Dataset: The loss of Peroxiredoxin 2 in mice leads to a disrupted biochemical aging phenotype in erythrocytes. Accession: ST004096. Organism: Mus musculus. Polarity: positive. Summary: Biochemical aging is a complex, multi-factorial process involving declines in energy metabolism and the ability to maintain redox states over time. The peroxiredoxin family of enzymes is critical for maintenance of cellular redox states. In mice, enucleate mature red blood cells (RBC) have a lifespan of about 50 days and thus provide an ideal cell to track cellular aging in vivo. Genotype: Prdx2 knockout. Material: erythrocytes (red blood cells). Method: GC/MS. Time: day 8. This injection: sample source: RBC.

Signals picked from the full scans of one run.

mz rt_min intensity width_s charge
266.1 6.19 1.2e5 1 -
88.1 6.19 1.0e5 1 -
126.2 6.19 1.0e5 1 -
309.7 6.19 1.0e5 1 -
62.1 6.19 9.1e4 1 -
99.1 6.19 8.2e4 2 -
83.1 6.19 7.5e4 1 -
69.1 6.19 1.6e5 2 -
63.1 6.19 1.3e5 1 -
96.1 6.19 1.0e5 2 -
184.4 6.19 9.6e4 1 -
51.1 6.19 9.4e4 1 -
239.1 6.19 9.3e4 2 1
265.1 6.19 8.8e4 1 -
159.2 6.19 6.2e4 2 -
101.4 6.20 6.4e4 1 -
218.2 6.20 9.7e4 1 -
314.3 6.21 9.4e4 1 -
160.0 6.22 2.6e5 1 1
56.1 6.22 1.8e5 2 -
127.8 6.22 1.5e5 1 -
144.1 6.22 1.2e5 2 -
98.2 6.22 6.8e4 2 -
86.1 6.22 6.3e4 2 -
169.7 6.22 2.2e5 1 -
160.2 6.22 2.1e5 2 1
113.9 6.23 7.2e4 2 -
128.2 6.23 1.9e5 2 -
169.1 6.23 1.2e5 2 -
127.1 6.23 6.8e4 2 -
132.7 6.24 6.9e4 3 -
149.1 6.27 7.2e4 3 -
206.6 6.27 2.1e5 3 -
69.3 6.29 7.1e4 2 -
76.7 6.29 1.6e5 3 -
146.3 6.31 7.9e4 1 -
340.8 6.31 9.8e4 2 -
189.1 6.32 1.1e5 1 -
150.1 6.32 7.3e4 1 -
205.5 6.32 6.7e4 2 -
149.2 6.33 5.8e4 2 -
298.3 6.33 5.7e4 1 -
188.1 6.33 9.7e4 3 -
280.9 6.34 1.1e5 1 -
193.2 6.34 6.1e4 5 -
149.0 6.38 6.5e4 2 -
193.1 6.40 8.7e4 1 -
317.4 6.40 7.1e4 1 -
316.1 6.41 1.0e5 2 -
131.2 6.41 6.2e4 2 -
72.1 6.41 2.3e5 1 -
151.1 6.41 8.6e4 1 -
133.0 6.41 8.1e4 5 -
78.1 6.41 5.7e4 2 -
341.0 6.42 1.1e5 2 -
58.1 6.42 6.9e4 3 -
59.2 6.42 6.8e4 4 -
149.1 6.42 6.3e4 2 -
74.1 6.43 1.6e5 3 -
76.7 6.43 1.4e5 4 -
216.2 6.43 9.1e4 1 -
86.3 6.43 6.7e4 2 -
170.0 6.43 6.1e4 1 -
140.8 6.43 9.6e4 2 -
145.2 6.43 6.2e4 3 -
97.2 6.45 5.8e4 1 -
112.2 6.45 1.7e5 1 -
224.3 6.45 1.2e5 1 -
96.2 6.45 6.5e4 3 -
55.2 6.45 6.0e4 2 -
341.1 6.45 2.1e5 1 1
72.3 6.45 1.6e5 3 -
56.1 6.45 1.4e5 2 -
209.1 6.45 9.2e4 4 -
343.2 6.45 8.5e4 1 -
96.0 6.46 9.9e4 3 -
86.2 6.47 5.8e4 2 -
174.2 6.49 1.5e5 1 1
70.9 6.49 6.4e4 2 -
74.7 6.51 1.2e5 3 -
209.2 6.52 8.2e4 2 -
96.2 6.53 6.5e4 4 -
205.3 6.53 6.4e4 2 -
133.0 6.54 1.0e5 2 -
206.3 6.54 6.8e4 2 -
190.6 6.55 5.8e4 3 -
191.1 6.56 1.1e5 2 -
188.3 6.56 6.0e4 2 -
205.3 6.57 6.3e4 4 -
145.3 6.58 6.9e4 2 -
208.2 6.58 1.6e5 4 -
260.4 6.58 7.9e4 1 -
146.4 6.58 1.2e5 1 -
282.0 6.58 6.1e4 2 -
131.1 6.59 8.0e4 1 -
188.1 6.60 1.1e5 2 -
76.7 6.61 1.2e5 2 -
267.2 6.61 6.0e4 4 -
206.7 6.61 1.9e5 3 -
77.1 6.63 2.4e5 2 -
